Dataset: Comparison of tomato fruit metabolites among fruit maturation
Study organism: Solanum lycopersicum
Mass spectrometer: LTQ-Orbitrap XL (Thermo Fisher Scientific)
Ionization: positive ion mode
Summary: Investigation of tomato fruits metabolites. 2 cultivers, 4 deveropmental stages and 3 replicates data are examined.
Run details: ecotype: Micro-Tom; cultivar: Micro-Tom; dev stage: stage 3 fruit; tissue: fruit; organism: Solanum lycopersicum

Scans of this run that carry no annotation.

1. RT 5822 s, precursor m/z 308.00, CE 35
mz: [280.77,290.83,305.33]
intensity: [999,977,702]

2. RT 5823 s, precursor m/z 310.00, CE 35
mz: [245.76,293.01,290.06,221.85]
intensity: [999,901,833,683]

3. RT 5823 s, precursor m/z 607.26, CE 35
mz: [606.92]
intensity: [999]

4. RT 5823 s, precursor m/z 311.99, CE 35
mz: [293.90,232.11,266.86]
intensity: [999,360,221]

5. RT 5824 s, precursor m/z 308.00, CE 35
mz: [266.75,290.35,270.19]
intensity: [999,169,96]

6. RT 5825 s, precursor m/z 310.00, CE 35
mz: [281.87,289.74]
intensity: [999,672]

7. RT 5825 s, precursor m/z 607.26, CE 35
mz: [606.85]
intensity: [999]

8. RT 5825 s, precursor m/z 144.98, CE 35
mz: [144.43]
intensity: [999]

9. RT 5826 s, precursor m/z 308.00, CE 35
mz: [280.90,266.84]
intensity: [999,776]

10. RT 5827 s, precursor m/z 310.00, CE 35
mz: [281.73,263.89,299.93,288.97,282.97]
intensity: [999,265,187,127,66]

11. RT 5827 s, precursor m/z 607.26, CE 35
mz: [606.91]
intensity: [999]

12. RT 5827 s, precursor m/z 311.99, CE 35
mz: [269.77,267.85,293.83]
intensity: [999,924,832]

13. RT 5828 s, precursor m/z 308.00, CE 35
mz: [247.72]
intensity: [999]

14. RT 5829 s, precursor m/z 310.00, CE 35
mz: [267.75,281.73,289.29]
intensity: [999,694,111]

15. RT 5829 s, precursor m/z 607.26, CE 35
mz: [606.94]
intensity: [999]

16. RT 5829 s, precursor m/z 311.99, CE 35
mz: [293.73]
intensity: [999]

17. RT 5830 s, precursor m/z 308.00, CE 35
mz: [265.72,279.77,280.84,290.71]
intensity: [999,988,790,330]

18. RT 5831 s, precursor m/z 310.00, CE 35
mz: [281.83,291.91,282.89]
intensity: [999,466,450]

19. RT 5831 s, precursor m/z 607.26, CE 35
mz: [606.86]
intensity: [999]

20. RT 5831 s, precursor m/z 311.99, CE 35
mz: [292.76,302.74,293.72]
intensity: [999,998,892]

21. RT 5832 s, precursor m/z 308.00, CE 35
mz: [238.81,265.75,279.78,290.84]
intensity: [999,862,319,227]

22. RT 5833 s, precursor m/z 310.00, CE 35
mz: [309.52]
intensity: [999]

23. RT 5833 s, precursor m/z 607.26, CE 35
mz: [606.89]
intensity: [999]

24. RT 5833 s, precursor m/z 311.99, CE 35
mz: [284.74,294.85,235.89]
intensity: [999,157,145]

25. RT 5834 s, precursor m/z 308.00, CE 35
mz: [307.60,291.02,266.88]
intensity: [999,1,1]

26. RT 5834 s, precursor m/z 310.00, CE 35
mz: [268.96,291.84,281.79,282.84]
intensity: [999,441,405,187]

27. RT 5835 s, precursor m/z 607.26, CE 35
mz: [606.89]
intensity: [999]

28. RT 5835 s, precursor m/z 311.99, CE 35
mz: [254.87,270.84,161.20]
intensity: [999,441,223]

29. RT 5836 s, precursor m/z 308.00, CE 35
mz: [280.88,289.87]
intensity: [999,397]

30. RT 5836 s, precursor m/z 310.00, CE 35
mz: [268.70,234.13,281.74]
intensity: [999,872,644]
